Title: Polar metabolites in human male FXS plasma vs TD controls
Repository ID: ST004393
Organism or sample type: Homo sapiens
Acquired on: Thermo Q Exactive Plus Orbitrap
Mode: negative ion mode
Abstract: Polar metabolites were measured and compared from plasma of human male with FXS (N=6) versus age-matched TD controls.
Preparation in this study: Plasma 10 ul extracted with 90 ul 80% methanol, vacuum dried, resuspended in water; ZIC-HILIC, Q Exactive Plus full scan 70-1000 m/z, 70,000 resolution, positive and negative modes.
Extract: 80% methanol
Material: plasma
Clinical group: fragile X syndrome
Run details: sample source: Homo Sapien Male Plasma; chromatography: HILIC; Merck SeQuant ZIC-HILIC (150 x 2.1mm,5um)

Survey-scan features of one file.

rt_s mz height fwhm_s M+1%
649 456.808 7.3e4 10 -
650 175.936 6.5e5 10 -
650 176.933 6.4e5 10 -
650 93.033 6.0e5 39 -
650 118.941 3.9e5 17 -
650 156.926 2.0e5 10 -
650 314.863 1.6e5 9 22
650 176.941 1.5e5 10 -
650 94.976 1.5e5 19 -
651 389.051 1.5e5 10 17
652 97.958 6.7e5 12 -
652 336.859 2.3e5 10 -
652 236.883 2.1e5 7 -
652 176.916 1.8e5 9 -
652 196.931 1.7e5 9 -
652 254.894 1.7e5 4 -
652 195.926 1.7e5 9 -
652 434.813 7.3e4 9 13
653 96.955 6.0e5 6 -
653 96.928 2.2e5 13 -
653 365.084 2.2e5 10 -
653 174.066 1.7e5 14 -
653 135.055 1.6e5 14 -
653 330.842 1.4e5 9 -
653 161.082 1.3e5 14 -
653 212.094 1.3e5 10 -
653 229.084 1.0e5 8 -
653 203.093 9.2e4 16 -
653 450.791 7.3e4 9 -
653 314.876 6.3e4 9 -
653 246.099 6.3e4 4 -
654 254.982 4.7e5 13 8
655 216.981 5.0e5 13 -
655 96.962 4.4e5 7 -
655 144.056 3.2e5 14 -
655 115.029 7.6e4 7 -
655 282.111 6.7e4 9 -
655 180.033 6.5e4 7 -
656 152.917 1.1e5 17 -
656 110.043 8.8e4 16 -
656 189.040 8.1e4 12 -
658 133.051 7.9e5 14 -
658 96.976 7.8e5 14 -
658 130.040 7.5e5 14 -
658 136.050 6.8e5 14 -
658 159.067 6.4e5 14 -
658 186.078 5.4e5 14 -
658 175.062 5.2e5 14 -
658 147.067 5.2e5 14 -
658 187.062 4.1e5 9 -
658 202.073 3.6e5 14 -
658 119.024 3.6e5 13 -
658 198.078 3.4e5 14 -
658 146.071 3.0e5 14 -
658 158.046 2.8e5 13 -
658 133.040 2.7e5 14 -
658 201.077 2.7e5 13 -
658 210.078 2.5e5 14 -
658 164.046 2.4e5 13 -
658 213.089 2.3e5 14 -
658 371.975 2.1e5 6 -
658 228.089 1.9e5 3 4
658 211.073 1.8e5 13 -
658 200.057 1.7e5 13 -
658 133.059 1.7e5 13 -
658 119.060 1.7e5 14 -
658 108.055 1.6e5 9 -
658 169.051 1.6e5 6 -
658 178.061 1.4e5 13 -
658 172.051 1.4e5 13 -
658 293.997 1.2e5 13 -
658 176.057 1.2e5 13 -
658 226.073 1.1e5 3 -
658 223.073 1.1e5 3 -
658 230.068 1.0e5 4 -
658 269.116 8.9e4 4 -
658 227.068 7.9e4 4 -
658 258.100 6.9e4 4 -
658 268.095 6.7e4 4 -
659 294.993 5.1e5 12 6
659 96.968 5.0e5 7 -
659 502.930 2.7e5 6 24
659 147.029 2.4e5 16 -
659 174.946 1.9e5 121 -
659 86.031 1.4e5 10 -
659 450.948 1.1e5 5 21
659 234.914 1.1e5 23 -
659 274.897 8.0e4 7 -
661 132.056 6.8e5 7 -
661 336.899 6.9e4 102 -
662 230.999 9.6e4 4 -
662 252.924 8.2e4 30 -
662 191.102 8.1e4 6 -
663 212.988 9.9e4 12 -
663 154.998 6.8e4 14 -
665 78.973 7.6e4 171 -
666 94.992 2.7e5 9 -
666 138.066 1.7e5 12 -
666 139.006 1.5e5 9 -
666 155.045 6.6e4 14 -
668 131.034 7.9e5 22 -
668 133.051 4.5e5 7 -
668 108.019 3.2e5 6 -
668 191.010 1.7e5 12 -
668 228.089 1.5e5 4 -
668 183.067 1.4e5 6 -
668 166.061 1.2e5 12 -
668 175.024 8.8e4 12 -
669 191.012 1.3e5 9 -
669 117.055 7.0e4 94 -
671 172.949 9.2e4 16 -
671 172.964 7.0e4 6 -
672 172.969 1.1e5 42 -
674 133.051 3.8e5 7 -
674 78.965 3.4e5 32 -
674 214.073 1.6e5 6 -
674 158.071 7.0e4 14 -
675 78.958 3.1e5 16 -
675 209.934 7.0e4 7 -
678 220.101 7.4e4 13 -
678 122.975 6.7e4 22 -
679 172.969 1.1e5 6 -
679 213.078 8.1e4 35 -
679 134.959 7.2e4 30 -
679 169.051 7.0e4 6 -
681 172.950 1.0e5 10 -
681 191.010 8.1e4 13 -
681 154.964 7.8e4 13 -
682 133.051 4.7e5 9 -
682 258.992 1.3e5 16 -
684 267.100 7.1e4 7 -
685 151.061 1.0e5 19 -
685 172.949 9.7e4 6 -
685 76.003 9.2e4 13 -
685 165.018 8.0e4 158 -
685 154.998 7.7e4 14 -
687 161.092 1.0e5 20 -
687 79.029 7.4e4 13 -
688 94.991 2.8e5 10 -
688 285.155 1.7e5 17 10
688 94.003 1.7e5 19 -
688 137.046 7.8e4 17 -
688 305.048 4.7e5 17 -
689 172.969 1.0e5 16 -
689 193.090 7.4e4 25 -
694 133.051 6.4e5 17 -
694 174.066 1.8e5 32 -
694 228.089 1.6e5 4 5
694 225.089 1.5e5 24 -
694 156.056 1.5e5 19 -
694 158.035 1.3e5 30 -
694 211.073 1.2e5 26 -
694 226.073 1.1e5 3 -
694 142.040 1.1e5 12 -
694 170.046 1.0e5 6 -
694 191.093 9.8e4 30 -
694 229.084 9.4e4 7 -
694 182.046 8.9e4 30 -
694 172.051 8.3e4 19 -
694 118.003 8.2e4 9 -
694 215.093 7.5e4 23 -
694 115.029 7.1e4 9 -
694 215.056 6.7e4 20 -
695 320.034 9.5e4 13 33
697 328.023 7.8e4 19 -
700 94.991 2.6e5 6 -
700 94.976 1.8e5 13 -
700 172.949 1.1e5 20 -
701 146.035 2.9e5 36 -
701 138.066 2.2e5 12 -
701 161.082 1.4e5 26 -
701 162.030 1.1e5 35 -
701 103.002 9.8e4 56 -
701 137.046 9.0e4 7 -
701 218.068 8.4e4 17 -
701 122.071 7.9e4 23 -
701 124.006 7.7e4 45 -
701 189.041 7.5e4 12 -
701 147.055 7.0e4 16 -
701 108.032 6.9e4 9 -
701 115.029 6.9e4 7 -
701 180.077 6.8e4 16 -
701 149.054 6.6e4 9 -
701 96.044 6.4e4 6 -
704 92.024 7.8e5 16 -
704 107.024 5.4e5 14 -
704 108.019 5.3e5 14 -
704 94.003 2.6e5 7 -
704 205.072 1.4e5 12 -
704 132.019 1.4e5 14 -
704 135.066 1.4e5 35 -
704 176.046 1.3e5 17 -
704 135.019 1.2e5 27 -
704 203.093 1.2e5 30 -
704 177.041 1.2e5 9 -
704 146.054 1.2e5 35 -
704 199.073 9.7e4 35 -
704 94.040 9.4e4 6 -
704 185.046 9.1e4 27 -
704 100.003 9.0e4 33 -
704 72.992 8.9e4 80 -
704 217.073 8.8e4 12 -
704 117.045 8.7e4 19 -
704 176.082 7.5e4 30 -
704 227.105 7.4e4 10 -
704 188.093 7.0e4 16 -
704 212.057 6.8e4 6 -
704 190.061 6.3e4 14 -
705 129.018 7.9e5 14 6
705 118.050 6.5e4 84 -
707 129.031 1.7e5 262 -
707 172.969 1.1e5 7 -
707 122.975 6.4e4 16 -
708 133.051 4.3e5 7 -
708 132.038 6.6e4 30 -
710 240.871 4.4e5 15 -
710 237.871 3.3e5 14 -
710 238.870 3.2e5 15 -
710 74.992 2.0e5 175 -
710 242.873 1.9e5 14 -
710 239.871 1.8e5 14 -
710 236.870 1.8e5 13 -
710 318.848 1.3e5 14 -
710 315.849 1.1e5 12 -
710 135.011 1.0e5 94 -
710 317.849 6.6e4 14 -
710 314.848 6.4e4 13 -
710 234.872 2.5e5 16 -
710 316.848 9.4e4 14 -
711 312.850 7.8e4 16 -
714 159.113 7.6e5 20 7
714 89.036 6.4e4 74 -
716 172.969 1.1e5 12 -
716 333.080 8.4e4 15 10
716 134.959 6.5e4 54 -
718 94.976 1.5e5 17 -
718 172.949 1.0e5 13 -
718 94.949 7.7e4 52 -
720 104.024 8.5e4 27 -
720 97.003 8.2e4 22 -
720 168.041 6.7e4 9 -
720 220.083 6.5e4 13 -
721 137.046 1.0e5 22 -
721 180.077 7.6e4 26 -
721 94.040 7.4e4 19 -
723 133.051 6.6e5 23 -
723 108.019 4.6e5 17 -
723 178.061 1.4e5 45 -
723 76.003 1.4e5 10 -
723 172.969 1.2e5 9 -
723 158.071 1.2e5 19 -
723 147.030 1.1e5 16 -
723 147.055 8.7e4 16 -
723 126.019 8.5e4 27 -
723 149.054 8.5e4 14 -
723 84.019 8.3e4 13 -
723 218.068 8.0e4 27 -
723 118.004 7.8e4 16 -
723 123.030 7.5e4 25 -
723 188.093 6.9e4 9 -
723 212.057 6.9e4 17 -
723 172.070 6.6e4 23 -
723 126.030 6.3e4 22 -
724 94.003 1.4e5 17 -
724 142.040 8.4e4 17 -
724 115.029 7.3e4 10 -
724 117.045 6.7e4 9 -
724 115.050 6.5e4 9 -
724 182.046 6.4e4 27 -
726 95.012 7.2e4 30 -
726 122.043 6.7e4 64 -
727 288.909 1.4e5 52 -
729 94.976 1.6e5 10 -
729 162.959 6.8e4 82 -
730 94.976 1.5e5 12 -
730 172.950 1.1e5 19 -
730 172.951 9.8e4 7 -
730 122.975 7.6e4 22 -
730 124.006 7.6e4 26 -
730 430.836 6.4e4 100 -
730 167.057 6.3e4 88 -
730 96.044 6.3e4 17 -
731 172.969 1.3e5 6 -
731 170.942 7.2e4 13 -
737 131.035 6.2e5 6 11
737 118.004 7.3e4 7 -
739 94.976 1.5e5 4 -
742 141.066 7.6e4 93 -
742 109.003 7.2e4 26 -
742 79.029 6.9e4 14 -
743 133.051 5.4e5 6 -
743 147.030 1.2e5 14 -
743 138.055 6.8e4 84 -
747 234.928 6.6e4 87 -
749 313.186 2.2e5 19 -
750 133.051 4.6e5 9 -
750 94.003 1.6e5 17 -
750 175.953 7.6e4 137 -
752 234.921 4.3e5 125 -
752 172.950 1.3e5 12 -
752 151.117 1.1e5 20 -
752 185.090 8.9e4 23 -
752 320.063 1.0e5 14 24
753 379.031 7.0e4 19 19
753 136.935 6.7e4 106 -
755 133.051 5.7e5 4 -
755 147.030 1.3e5 19 -
755 177.041 9.6e4 12 -
755 217.073 9.0e4 12 -
755 153.030 8.7e4 38 -
755 397.041 8.0e4 20 18
755 190.062 7.6e4 10 -
755 182.046 7.4e4 17 -
755 126.019 6.9e4 20 -
755 212.057 6.8e4 6 -
756 95.012 7.0e4 10 -
756 84.942 6.6e4 72 -
757 172.949 1.3e5 17 -
760 94.976 1.5e5 13 -
760 193.090 8.4e4 59 -
762 94.992 4.2e5 6 -
762 133.051 3.9e5 7 -
763 95.012 7.2e4 6 -
768 133.051 5.7e5 7 -
768 94.992 3.9e5 6 -
768 147.030 1.1e5 12 -
768 185.046 9.1e4 13 -
768 155.035 8.6e4 12 -
768 180.077 8.3e4 22 -
768 218.068 6.6e4 20 -
770 195.905 1.2e5 40 -
772 116.927 4.4e5 85 -
772 103.002 6.9e4 42 -
773 94.992 3.9e5 6 -
773 272.883 8.3e4 39 -
776 94.976 1.6e5 12 -
776 139.039 6.4e4 110 -
778 172.949 1.0e5 10 -
779 131.034 7.5e5 29 -
779 76.003 1.1e5 7 -
779 79.029 7.4e4 6 -
779 182.046 6.7e4 16 -
781 133.051 5.0e5 12 -
781 195.085 1.6e5 22 -
781 98.035 9.7e4 9 -
781 141.029 6.8e4 6 -
781 94.040 6.3e4 6 -
781 369.198 8.3e4 16 -
782 179.124 1.6e5 19 -
782 156.077 7.6e4 22 -
786 147.030 1.2e5 17 -
786 144.019 7.0e4 7 -
788 172.950 1.1e5 12 -
789 94.992 4.6e5 10 -
791 97.003 6.3e4 7 -
798 133.051 6.7e5 39 -
798 94.992 4.8e5 14 -
798 217.073 9.0e4 61 -
798 155.045 7.2e4 12 -
798 115.014 7.0e4 9 -
798 141.030 6.7e4 9 -
799 97.003 7.6e4 10 -
799 115.050 6.8e4 54 -
802 166.050 6.8e4 192 -
804 131.035 7.3e5 7 -
804 94.976 1.7e5 13 -
804 95.012 7.6e4 17 -
810 114.932 1.6e5 12 -
810 169.051 1.2e5 41 -
810 118.004 7.6e4 19 -
810 188.093 7.3e4 77 -
811 212.057 8.3e4 25 -
811 182.046 7.3e4 28 -
811 108.032 7.2e4 87 -
811 192.077 6.5e4 14 -
814 172.949 8.0e4 7 -
814 187.119 7.3e4 19 -
817 123.030 8.9e4 19 -
817 84.019 8.7e4 22 -
817 219.088 7.2e4 12 -
817 109.003 6.4e4 10 -
818 190.062 9.1e4 42 -
818 115.014 8.7e4 17 -
818 215.093 7.8e4 28 -
818 220.084 7.5e4 4 -
818 122.071 7.3e4 54 -
818 189.041 7.2e4 41 -
818 126.030 7.0e4 6 -
818 175.954 6.6e4 45 -
818 158.054 6.4e4 13 -
820 95.060 7.5e4 29 -
821 91.039 6.4e4 10 -
823 118.050 7.8e4 120 -
825 94.976 1.8e5 12 -
825 95.012 6.8e4 32 -
828 172.949 9.3e4 13 -
828 94.040 7.2e4 13 -
828 215.093 6.7e4 39 -
828 234.933 6.5e4 26 -
830 131.035 6.9e5 10 -
